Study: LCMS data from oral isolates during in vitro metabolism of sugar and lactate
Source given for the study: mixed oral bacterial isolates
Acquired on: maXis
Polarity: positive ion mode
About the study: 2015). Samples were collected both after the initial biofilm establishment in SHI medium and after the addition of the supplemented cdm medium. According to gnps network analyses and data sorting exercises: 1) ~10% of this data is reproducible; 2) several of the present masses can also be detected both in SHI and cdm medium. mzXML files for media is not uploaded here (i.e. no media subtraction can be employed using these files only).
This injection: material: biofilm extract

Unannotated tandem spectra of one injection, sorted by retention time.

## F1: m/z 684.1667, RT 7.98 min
656.1678 (999), 657.1718 (394), 638.1675 (210), 684.1666 (180), 522.1438 (170), 658.1726 (160), 521.1385 (130), 498.1528 (109), 595.1652 (107), 519.1476 (93), 654.1640 (91), 639.1521 (82), 411.9000 (71), 582.1658 (68), 612.1821 (68), 443.1573 (66), 594.1721 (66), 593.1194 (60), 524.0500 (57), 97.9881 (56), 580.8289 (56), 660.1277 (56), 613.1757 (55), 595.9097 (50), 616.1744 (50), 631.1230 (50), 497.1904 (49), 636.0273 (49)

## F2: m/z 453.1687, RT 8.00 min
453.1656 (999), 191.9949 (170), 230.9041 (133), 183.0536 (115), 265.0057 (113), 119.0958 (111), 411.3591 (111), 265.0835 (102), 121.0367 (100), 167.9960 (100), 323.2240 (100), 385.0986 (100), 278.9706 (95), 200.0220 (92), 386.7994 (92), 276.9466 (90), 309.8824 (90), 98.9855 (87), 384.0643 (85), 249.9406 (84), 301.0475 (82), 409.2346 (82), 289.8887 (80), 377.1261 (80), 163.0213 (79), 198.9426 (79), 194.9597 (77), 388.8688 (74)

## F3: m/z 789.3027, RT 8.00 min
616.1750 (999), 617.1769 (421), 614.1820 (136), 618.1809 (116), 557.1617 (59), 615.1853 (46), 558.1620 (42), 619.1786 (40), 437.1930 (39), 438.1967 (32), 464.9879 (27), 439.1944 (25), 655.2071 (25), 270.9645 (23), 319.2218 (23), 452.8120 (23), 721.1070 (22), 268.2522 (21), 616.3113 (21), 539.1603 (21), 744.2601 (21), 212.9352 (20), 543.1419 (20), 592.7994 (20), 605.5483 (20), 635.1975 (20)

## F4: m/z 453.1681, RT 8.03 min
453.1658 (999), 344.3983 (104), 406.0318 (100), 240.0072 (94), 140.1371 (87), 295.0586 (87), 298.0388 (85), 418.0420 (85), 380.0922 (81), 398.9805 (81), 359.2549 (76), 254.9778 (75), 301.0508 (75), 212.0300 (73), 212.1114 (72), 331.9588 (72), 135.9098 (71), 217.0321 (71), 250.1701 (71), 387.1280 (71), 163.9678 (68), 270.9513 (68), 282.0242 (68), 434.0790 (66), 212.1807 (65), 367.2928 (65), 139.1352 (63), 225.8722 (62)

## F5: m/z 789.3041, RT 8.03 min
616.1752 (999), 617.1770 (468), 618.1793 (133), 614.1799 (89), 557.1621 (82), 558.1622 (54), 615.1773 (29), 619.1878 (21)

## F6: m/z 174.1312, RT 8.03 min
174.1296 (999), 118.0689 (138), 134.0807 (58), 172.1225 (56), 149.9656 (54), 132.0008 (50), 132.9493 (50), 150.0161 (49), 136.0096 (44), 132.0804 (40), 90.9746 (38), 97.9900 (36), 115.0048 (35), 131.0583 (35), 134.9995 (34), 143.0023 (33), 115.9308 (26), 119.0241 (18)

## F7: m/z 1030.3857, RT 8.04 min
616.1744 (999), 617.1766 (408), 618.1865 (177), 614.1747 (111), 634.2088 (67), 627.6324 (58), 616.5531 (55), 614.9790 (51), 723.0158 (49), 842.5163 (47), 617.0325 (45), 930.3275 (45), 586.7575 (44), 635.1838 (44), 591.9078 (43), 119.0827 (43), 398.9169 (43), 271.0037 (40), 499.0067 (39), 1014.9126 (39), 453.1590 (38), 822.0992 (38), 997.3819 (38), 499.1534 (37), 597.0806 (37), 653.9291 (37), 940.0288 (37), 707.0453 (35)

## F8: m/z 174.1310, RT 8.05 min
174.1294 (999), 131.0651 (92), 134.0854 (86), 157.0070 (74), 111.9899 (72), 150.0126 (67), 104.0057 (66), 149.0190 (66), 118.0675 (61), 132.0027 (61), 153.9794 (57), 134.9995 (52), 151.0154 (48), 116.0552 (45), 116.9876 (45)

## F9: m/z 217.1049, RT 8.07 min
217.1054 (999), 175.1068 (105), 135.1199 (103), 133.9288 (98), 176.9922 (94), 194.0077 (90), 178.0104 (89), 140.9134 (85), 213.0688 (85), 192.9973 (80), 215.1189 (67), 98.9795 (63)

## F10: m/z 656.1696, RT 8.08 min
616.1748 (999), 617.1789 (566), 557.1613 (273), 618.1818 (126), 558.1669 (96), 614.1816 (87), 615.1799 (41), 559.1615 (32), 355.1885 (28), 324.2870 (25), 635.1736 (25)

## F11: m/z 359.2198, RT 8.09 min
359.2177 (999), 184.9542 (145), 128.9774 (125), 352.0789 (123), 297.8996 (117), 116.9962 (115), 171.0745 (115), 253.1380 (113), 334.9026 (113), 249.0666 (111), 262.9008 (111), 357.2042 (111), 211.0922 (109), 120.0490 (107), 194.0299 (107), 313.1949 (107), 329.0789 (103), 338.0916 (103), 246.9698 (99), 294.9426 (97), 317.1380 (93), 317.2159 (93), 318.1737 (91), 237.9583 (89), 350.0838 (89), 113.9615 (87), 230.9858 (87), 202.9515 (85)

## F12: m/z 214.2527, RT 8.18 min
214.2516 (999), 149.9876 (137), 131.0857 (121), 182.0963 (111), 186.0927 (111), 152.0298 (102), 171.9581 (100), 175.0515 (95), 150.9104 (91), 132.9816 (84), 156.0809 (82), 169.0062 (80), 171.1266 (80)

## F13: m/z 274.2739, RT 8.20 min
139.1342 (999), 140.1406 (334), 172.1133 (197), 161.1185 (193), 188.9544 (156), 174.8988 (144), 248.1598 (140), 110.0927 (134), 228.9336 (134), 138.1248 (132), 233.9140 (128), 265.1322 (124), 96.0803 (120), 124.1082 (120), 160.1122 (120), 254.2381 (120), 195.0960 (109), 243.0695 (109), 156.9174 (107), 267.2070 (105), 244.0759 (101), 253.1159 (99), 143.0382 (97), 140.9158 (95), 190.0420 (93), 226.2584 (93), 196.1175 (91), 272.2570 (89)

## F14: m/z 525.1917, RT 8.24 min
274.0909 (999), 139.1351 (346), 275.0964 (169), 276.0841 (154), 140.1448 (95), 502.6684 (79), 519.3500 (68), 188.9708 (65), 292.1262 (63), 146.0915 (62), 319.0549 (62), 161.1135 (61), 172.1173 (61), 279.9789 (60), 327.9068 (60), 293.1033 (59), 480.8193 (58), 150.0852 (57), 160.1021 (57), 267.0834 (56), 501.0188 (56), 399.9197 (54), 111.0988 (52), 462.9219 (49), 503.1683 (49), 370.8604 (48), 464.5291 (48), 418.0058 (47)

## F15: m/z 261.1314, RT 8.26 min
261.1313 (999), 230.9527 (186), 101.9498 (118), 239.0064 (116), 175.9955 (112), 259.1678 (112), 258.2744 (107), 259.2758 (103), 242.1551 (93), 182.0131 (85), 176.8890 (81), 180.9487 (81), 259.3280 (78), 206.9174 (76), 252.9324 (70), 229.9556 (68), 203.1387 (50)

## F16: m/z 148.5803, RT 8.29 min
135.1035 (999), 134.0961 (348), 120.0784 (88), 132.0006 (87), 106.0019 (64), 103.0540 (49), 105.0781 (49), 133.0894 (42), 132.0217 (38), 136.1031 (35), 135.0065 (35), 72.9617 (34), 124.0167 (31), 108.0787 (31), 116.9704 (30), 122.0966 (30), 105.0598 (27), 88.0132 (25), 104.0463 (25), 132.0732 (25), 139.0579 (25), 91.0545 (24), 61.0887 (23), 115.9588 (23), 130.9650 (23), 131.9279 (22), 107.0870 (21), 121.0915 (21)

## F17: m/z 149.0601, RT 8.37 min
135.1038 (999), 134.0957 (313), 149.0587 (234), 120.0811 (120), 105.0322 (120), 136.1071 (90), 119.0736 (42), 122.0957 (31), 98.9755 (28), 140.9535 (27), 106.0637 (24), 91.0524 (24), 117.0715 (23), 118.0837 (21), 132.0061 (21)

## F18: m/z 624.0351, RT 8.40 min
622.0300 (999), 540.0021 (123), 558.0146 (77), 475.9972 (67), 393.9672 (51), 477.9864 (50), 455.9852 (49), 415.9743 (39), 274.9341 (28), 624.0346 (27), 351.9576 (24), 269.9346 (23), 352.9396 (22), 291.9355 (22), 285.9546 (21), 541.0056 (20), 559.0242 (20)

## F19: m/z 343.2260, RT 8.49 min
343.2237 (999), 341.2021 (157), 341.2775 (148), 274.9862 (126), 104.0058 (124), 321.9981 (122), 282.9874 (115), 153.1263 (111), 296.0889 (111), 250.9423 (107), 296.9388 (101), 318.9341 (101), 191.1081 (99), 257.1086 (97), 326.3138 (97), 284.1570 (93), 296.9045 (93), 139.1354 (91), 299.0379 (91), 136.9235 (80), 287.8763 (78), 279.1038 (76), 195.0099 (74), 135.0043 (68), 290.0855 (68), 313.1987 (68), 216.2005 (49)

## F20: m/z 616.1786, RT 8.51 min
616.1767 (999), 557.1631 (634), 558.1653 (300), 614.1780 (125), 559.1666 (112), 555.1647 (64), 499.1476 (60), 498.1483 (45), 556.1661 (44), 601.1565 (38), 555.9910 (35), 466.3883 (34), 543.1418 (33), 544.1558 (33), 557.5501 (30), 414.1533 (29), 438.1901 (29), 492.8114 (29), 237.0598 (28), 339.1814 (28), 447.9059 (28), 232.0094 (26), 495.1071 (26), 587.8386 (26), 501.1569 (26), 542.1547 (26), 543.1539 (26), 497.1374 (25)

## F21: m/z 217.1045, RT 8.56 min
217.1026 (999), 137.9010 (120), 119.0698 (116), 133.9362 (114), 169.0994 (99), 215.2241 (94), 128.9820 (90), 169.0476 (85), 187.1205 (77), 214.0258 (61), 133.9634 (55)

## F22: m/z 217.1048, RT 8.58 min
217.1036 (999), 184.1134 (119), 138.9992 (116), 206.1051 (116), 170.9184 (109), 185.1058 (106), 119.0025 (104), 197.0104 (99), 158.0663 (87), 175.9981 (80), 164.0368 (77), 193.0028 (77), 187.1176 (72), 197.0551 (66), 206.9288 (61)

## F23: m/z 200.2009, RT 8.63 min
200.1998 (999), 186.0889 (137), 137.9711 (104), 156.0798 (101), 177.0846 (95), 138.0693 (94), 121.0477 (91), 147.0722 (91), 169.0890 (90), 140.9578 (87), 181.9852 (84), 122.9479 (82), 154.0734 (81), 159.0763 (81), 166.1029 (81), 165.0810 (77), 168.1070 (77), 116.1068 (75), 160.9861 (74), 129.0656 (71), 149.0969 (70), 156.1431 (70), 176.9764 (70), 160.9544 (69), 168.9622 (69), 136.9188 (67), 102.0905 (62), 131.0881 (62)

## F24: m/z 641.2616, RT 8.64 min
328.2132 (999), 225.1671 (787), 430.1906 (787), 327.2200 (764), 251.1157 (752), 178.9118 (740), 342.1715 (729), 447.9087 (705), 505.8863 (681), 604.0754 (681), 458.1683 (658), 500.0793 (658), 371.1652 (635), 460.1898 (635), 591.2163 (635), 219.0247 (623), 641.2533 (623), 259.1998 (611), 347.7939 (611), 347.1781 (599), 341.2003 (588), 313.7061 (576), 421.0550 (576), 632.4689 (576), 468.3116 (564), 549.8325 (540), 604.1097 (540), 361.1553 (529)

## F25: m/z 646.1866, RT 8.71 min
644.0114 (999), 646.1853 (138), 323.2096 (130), 344.9897 (102), 555.1462 (96), 403.2617 (90), 298.9485 (89), 347.2272 (89), 537.8348 (89), 629.1575 (89), 452.9136 (83), 614.1788 (83), 364.8445 (80), 241.9042 (79), 333.1603 (79), 574.8820 (79), 336.2808 (76), 546.0074 (74), 609.9984 (73), 480.5005 (67), 558.9416 (67), 327.2330 (65), 428.0588 (65), 545.0870 (65), 457.8273 (64), 616.7709 (64), 643.1592 (64), 240.9239 (61)

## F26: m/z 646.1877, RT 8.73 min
644.0110 (999), 646.1873 (140), 631.1561 (121), 398.9372 (116), 585.1971 (108), 467.7086 (104), 473.0177 (99), 292.9976 (97), 632.1785 (97), 338.1045 (95), 481.8191 (95), 496.8976 (93), 587.1679 (93), 339.1813 (91), 458.8842 (91), 362.2377 (89), 592.9014 (89), 135.0019 (87), 360.2141 (87), 618.8735 (87), 446.1413 (85), 523.0347 (85), 539.1281 (85), 542.1498 (85), 569.1703 (85), 583.7825 (85), 116.0617 (83), 373.8520 (83)

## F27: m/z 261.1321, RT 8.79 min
261.1299 (999), 259.1176 (135), 221.1476 (119), 236.1230 (108), 200.9210 (104), 238.9480 (100), 143.9991 (91), 197.0412 (91), 157.9288 (87), 221.0085 (87), 152.9588 (85), 188.0500 (83), 178.9864 (82), 259.2800 (82), 211.0143 (80), 221.9356 (80), 144.8841 (76), 176.9394 (72), 222.9389 (72), 158.0464 (70), 222.1907 (70), 223.0488 (66), 256.1171 (64), 254.9114 (63), 246.1200 (53)

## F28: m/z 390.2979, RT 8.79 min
390.2957 (999), 202.9601 (76), 312.1746 (76), 326.9957 (76), 310.9837 (72), 355.9623 (72), 165.9747 (71), 279.9889 (71), 372.2915 (71), 226.9116 (69), 328.9709 (68), 358.0041 (68), 361.0003 (67), 288.8902 (64), 149.0203 (63), 331.9448 (63), 230.9678 (60), 305.1536 (60), 356.3416 (60), 295.9861 (59), 338.9945 (59), 331.8795 (58), 383.9437 (56), 173.0797 (55), 280.9254 (54), 371.3282 (53), 308.9899 (51), 360.0065 (50)

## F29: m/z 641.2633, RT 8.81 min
430.1775 (999), 412.1617 (493), 530.7966 (493), 221.1299 (474), 506.0833 (467), 619.1016 (467), 188.1019 (428), 446.9910 (428), 358.1962 (415), 166.0952 (409), 146.0651 (402), 565.9985 (402), 485.2723 (396), 639.2390 (383), 286.0490 (376), 561.8348 (370), 620.3253 (363), 433.1802 (357), 556.2070 (357), 320.1116 (350), 564.9762 (350), 337.8888 (337), 325.2059 (331), 288.1228 (324), 386.1776 (311), 414.8543 (311), 156.0784 (305), 389.2106 (305)

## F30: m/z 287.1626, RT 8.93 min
287.1584 (999), 220.9286 (150), 121.1003 (97), 131.0903 (96), 185.1005 (96), 275.9408 (96), 245.9826 (94), 244.8602 (90), 215.1424 (82), 201.0931 (79), 269.1822 (79), 285.2075 (77), 285.2846 (77), 128.0592 (74), 176.8891 (74), 233.0887 (74), 127.9128 (73), 172.0809 (71), 242.9828 (71), 146.1012 (70), 163.0747 (70), 261.1002 (70), 171.1423 (68), 270.2477 (68), 272.1651 (67), 233.0626 (65), 252.9419 (65), 176.9658 (62)

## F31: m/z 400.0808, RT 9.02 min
296.2933 (999), 166.9854 (586), 115.9599 (326), 148.0205 (262), 297.2942 (235), 235.0585 (228), 391.0831 (224), 376.9998 (219), 249.0710 (206), 116.0518 (205), 362.0723 (197), 242.0671 (195), 179.9935 (194), 203.0921 (194), 278.0752 (183), 357.1454 (179), 107.9661 (174), 339.1982 (161), 160.9266 (160), 248.0702 (156), 371.0712 (156), 373.9659 (156), 256.0627 (152), 283.0275 (142), 262.0916 (138), 286.0803 (135), 304.0628 (135), 338.0570 (131)

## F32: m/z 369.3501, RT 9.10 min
282.2765 (999), 283.2818 (245), 351.2856 (205), 198.9399 (169), 333.2802 (169), 350.2975 (167), 204.8728 (162), 270.8861 (162), 304.1011 (148), 350.2883 (148), 226.9745 (143), 249.0950 (141), 291.0761 (139), 224.8507 (136), 189.1624 (134), 233.9262 (132), 352.2825 (129), 211.1414 (127), 276.9235 (127), 296.9765 (127), 208.9407 (122), 352.3143 (122), 264.8990 (118), 340.9430 (118), 220.9316 (115), 109.0991 (113), 229.1897 (110), 282.2178 (110)

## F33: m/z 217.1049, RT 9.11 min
217.1037 (999), 192.9973 (250), 215.0226 (120), 153.9400 (118), 174.9883 (118), 177.1008 (101), 159.9736 (92), 183.9784 (88), 135.9238 (78), 186.9979 (73), 193.0194 (73)

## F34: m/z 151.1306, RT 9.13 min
135.1031 (999), 134.0953 (324), 151.1302 (282), 136.1059 (183), 120.0798 (176), 121.0871 (53), 137.1094 (35), 127.9893 (26), 148.1094 (24), 96.0415 (24), 110.0607 (22), 135.1376 (22), 122.0932 (21), 133.0917 (21), 119.0745 (21), 118.0686 (20), 121.0630 (20)

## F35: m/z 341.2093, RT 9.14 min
341.2057 (999), 322.0050 (150), 182.9755 (143), 310.0927 (125), 254.1016 (116), 306.9500 (116), 171.0927 (110), 339.1947 (110), 302.2227 (105), 325.2918 (101), 210.8548 (98), 265.1192 (98), 298.1230 (98), 215.9312 (92), 218.9304 (89), 212.2417 (85), 261.2158 (83), 316.9112 (76), 317.9750 (76), 314.9408 (72), 339.2912 (69), 305.2334 (63), 311.8931 (63), 187.8452 (58), 259.9115 (51)

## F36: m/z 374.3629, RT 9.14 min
374.3583 (999), 312.3297 (286), 176.9896 (168), 180.9941 (163), 219.8678 (154), 258.8709 (151), 301.9114 (137), 330.6766 (137), 201.1297 (135), 326.3084 (135), 353.9560 (133), 372.1722 (133), 221.9355 (126), 250.8475 (126), 356.3602 (123), 331.0459 (119), 239.1756 (116), 263.8795 (114), 302.9221 (114), 344.3173 (112), 329.9930 (109), 313.3232 (107), 284.2709 (105), 316.9360 (102), 352.9010 (102), 303.0502 (100), 331.2125 (100), 225.0446 (98)

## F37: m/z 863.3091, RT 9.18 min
622.0302 (999), 242.2840 (773), 623.0300 (236), 243.2831 (217), 624.0319 (115), 354.2183 (81), 253.1255 (76), 268.9536 (75), 689.4446 (63), 402.9103 (61), 842.5057 (61), 476.0048 (60), 362.9427 (59), 814.2953 (59), 367.9342 (57), 624.1081 (57), 680.0250 (56), 859.5341 (52), 331.9918 (51), 558.0154 (51), 518.0128 (49), 579.8079 (49), 815.0168 (49), 751.7666 (48), 168.9752 (45), 739.0844 (45), 559.8363 (44), 802.0012 (43)

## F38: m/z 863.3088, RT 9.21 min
622.0300 (999), 242.2821 (555), 623.0308 (146), 243.2853 (113), 624.0842 (41), 758.2303 (40), 521.8383 (38), 763.9899 (37), 621.8627 (36), 798.0381 (36), 250.9832 (35), 270.9778 (35), 751.9357 (35), 839.8619 (35), 857.4465 (35), 239.1572 (34), 302.2159 (34), 374.0291 (34), 645.0183 (33), 641.9135 (32), 530.1089 (30), 559.0172 (30), 782.9804 (30), 216.9209 (29), 324.0082 (29), 644.0253 (29), 683.0319 (29), 715.8953 (29)

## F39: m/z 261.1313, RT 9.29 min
261.1296 (999), 259.2781 (126), 154.9442 (113), 118.9189 (112), 159.9686 (112), 151.0320 (91), 136.9331 (89), 207.0918 (83), 180.9487 (82), 178.0556 (79), 200.9660 (71), 217.0586 (71), 217.1213 (71), 133.0458 (68), 135.0042 (68), 150.0218 (67), 241.2361 (67), 203.1359 (57), 158.9734 (56), 206.9661 (56), 204.8983 (53), 208.0957 (53), 219.1779 (50), 169.9648 (46), 124.0218 (45), 217.1642 (44), 247.8432 (44), 178.8319 (41)

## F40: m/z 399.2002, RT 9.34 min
399.1996 (999), 172.1149 (151), 179.9809 (102), 219.0661 (99), 348.2953 (99), 141.1262 (96), 227.9321 (95), 353.1031 (93), 377.9926 (93), 311.1909 (92), 355.0505 (92), 131.0038 (86), 184.9381 (83), 314.8952 (82), 91.0564 (80), 337.0041 (80), 376.9989 (79), 246.9294 (78), 321.2843 (76), 149.1286 (73), 317.1666 (72), 327.1217 (72), 341.2409 (69), 124.0862 (68), 320.1865 (66), 237.0568 (65), 330.9086 (65), 382.2999 (65)

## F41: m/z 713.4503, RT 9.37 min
713.4417 (999), 654.3903 (99), 378.3214 (98), 705.4064 (96), 243.1471 (95), 342.8528 (94), 553.5954 (92), 437.1865 (89), 584.8505 (89), 304.1635 (85), 535.0692 (85), 626.0535 (80), 537.7427 (77), 281.1722 (76), 644.0330 (76), 672.1320 (71), 641.3589 (68), 676.2868 (67), 166.0900 (65), 460.8816 (65), 669.9821 (65), 327.1899 (64), 535.7324 (62), 657.3644 (62), 454.1980 (61), 538.0289 (61), 508.9436 (59), 527.1802 (59)

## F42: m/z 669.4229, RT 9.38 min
669.4130 (999), 630.1842 (148), 667.1312 (120), 378.3361 (97), 419.0114 (96), 480.3000 (87), 149.1261 (84), 484.3650 (82), 409.4924 (79), 188.0281 (72), 379.1348 (70), 561.5091 (70), 188.9434 (69), 206.9489 (69), 406.2769 (69), 515.7865 (69), 480.2050 (68), 336.9491 (65), 244.8757 (64), 410.8669 (64), 327.2187 (63), 654.2725 (63), 464.3360 (61), 528.2958 (61), 622.0364 (61), 371.9496 (60), 507.1851 (60), 557.1661 (60)

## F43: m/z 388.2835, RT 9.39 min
388.2808 (999), 267.0767 (111), 192.0527 (92), 205.0463 (90), 340.9684 (90), 171.0614 (89), 227.1332 (83), 349.9347 (81), 262.9846 (80), 167.0968 (78), 333.0694 (78), 159.0787 (77), 188.1589 (75), 329.2051 (75), 345.9550 (72), 386.3648 (69), 163.0339 (68), 170.9625 (68), 318.9124 (66), 330.2025 (66), 372.2718 (66), 249.0665 (60), 286.1294 (60), 331.2231 (60), 235.1238 (59), 317.0917 (59), 236.9431 (57), 165.9745 (56)

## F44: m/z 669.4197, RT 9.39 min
669.4180 (999), 630.1835 (231), 209.1102 (94), 631.1896 (93), 654.2549 (80), 243.1128 (78), 199.0913 (77), 353.2298 (75), 311.2852 (70), 116.0530 (68), 124.0771 (68), 633.1382 (68), 232.1274 (67), 291.2320 (67), 367.1326 (67), 442.8052 (67), 134.9972 (66), 653.2473 (63), 448.8690 (58), 297.1202 (57), 561.3011 (57), 635.3545 (56), 513.1047 (55), 572.1888 (55), 629.4587 (55), 265.0801 (54), 319.1363 (54), 667.5831 (54)

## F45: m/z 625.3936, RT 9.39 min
622.0309 (999), 625.3912 (427), 623.0292 (242), 245.9340 (90), 540.0023 (86), 248.9174 (83), 477.9863 (76), 395.9696 (70), 475.9882 (67), 393.9690 (54), 415.9748 (50), 558.0132 (50), 287.9395 (49), 353.9614 (47), 289.9407 (45), 290.9239 (44), 267.9425 (42), 329.9523 (42), 519.9891 (41), 616.1851 (41), 186.9651 (39), 413.9731 (38), 476.9967 (36), 559.0164 (36), 248.9848 (34), 126.0044 (32), 495.3147 (31), 291.9314 (31)

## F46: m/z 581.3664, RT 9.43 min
581.3635 (999), 294.2375 (258), 107.9640 (148), 521.6152 (107), 146.0890 (105), 102.0683 (103), 441.8802 (103), 505.8321 (102), 307.2324 (99), 376.9095 (94), 539.8904 (94), 491.9453 (93), 203.0960 (88), 210.9447 (86), 441.6836 (86), 172.0807 (85), 157.0619 (82), 442.9183 (82), 309.1927 (80), 382.1865 (80), 457.4823 (80), 343.0111 (79), 465.2882 (77), 273.1014 (76), 510.9837 (76), 217.9273 (73), 537.9223 (73), 306.8174 (71)

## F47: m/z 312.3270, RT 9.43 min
312.3246 (999), 295.3356 (132), 283.2483 (128), 174.9935 (120), 192.9115 (120), 291.7269 (115), 149.0555 (100), 158.9206 (88), 293.0076 (88), 300.2365 (88), 292.2382 (86), 184.8891 (84), 229.1594 (84), 229.9192 (84), 310.1221 (79), 310.3028 (78), 268.3010 (74), 270.9186 (73), 291.2320 (73), 296.9213 (73), 187.8615 (71), 238.9478 (67), 298.2019 (67), 310.1801 (66), 275.0981 (64), 179.9914 (59), 228.9305 (57), 220.8841 (56)

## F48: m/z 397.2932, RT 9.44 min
397.2900 (999), 238.8586 (154), 367.0107 (142), 242.0620 (138), 267.1645 (130), 172.1134 (126), 172.1512 (126), 311.2045 (124), 294.1739 (118), 356.9877 (118), 187.0985 (116), 310.0119 (114), 328.2169 (112), 377.2380 (110), 135.0757 (108), 280.1951 (108), 312.9624 (108), 217.0438 (106), 309.3360 (106), 308.8007 (104), 299.2066 (102), 150.1314 (96), 260.1682 (96), 281.2054 (96), 166.9816 (94), 316.2191 (94), 395.3278 (94), 356.2050 (92)

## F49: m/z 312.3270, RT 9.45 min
312.3255 (999), 190.9540 (132), 247.2379 (132), 252.9070 (132), 303.2409 (130), 186.9217 (115), 265.2521 (113), 234.1941 (109), 160.9216 (105), 269.2997 (105), 202.0396 (101), 250.9327 (101), 258.1627 (101), 137.1308 (97), 223.9771 (97), 248.8971 (91), 101.9438 (89), 284.8417 (89), 292.2350 (87), 218.0097 (79), 294.3110 (77), 277.7620 (73), 186.2177 (63), 218.9569 (63), 262.8751 (59)

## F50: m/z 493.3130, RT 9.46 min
493.3136 (999), 133.0871 (177), 359.0667 (168), 172.1174 (157), 382.8602 (146), 365.9631 (144), 243.1161 (142), 381.1253 (133), 328.2023 (129), 329.2415 (129), 117.0673 (126), 215.0781 (126), 222.1579 (126), 443.1909 (124), 196.0897 (120), 171.0329 (118), 187.0088 (116), 312.3292 (116), 359.9421 (113), 474.1524 (113), 247.1294 (107), 200.1093 (105), 201.1015 (105), 407.1960 (100), 259.1133 (94), 402.1356 (92), 447.1802 (92), 491.5485 (89)

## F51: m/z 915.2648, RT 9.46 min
294.2393 (999), 295.2424 (303), 297.2611 (109), 644.0074 (100), 395.3478 (81), 134.9996 (80), 297.2234 (79), 335.2744 (74), 746.1021 (71), 226.9428 (70), 829.7414 (67), 341.1230 (65), 344.2103 (65), 271.0105 (64), 645.0132 (64), 645.9132 (64), 859.9541 (64), 517.0800 (62), 770.7269 (62), 643.9370 (61), 836.6581 (60), 269.2376 (59), 308.9933 (59), 294.3175 (57), 518.9962 (57), 389.2929 (56), 610.0134 (56), 528.1998 (55)
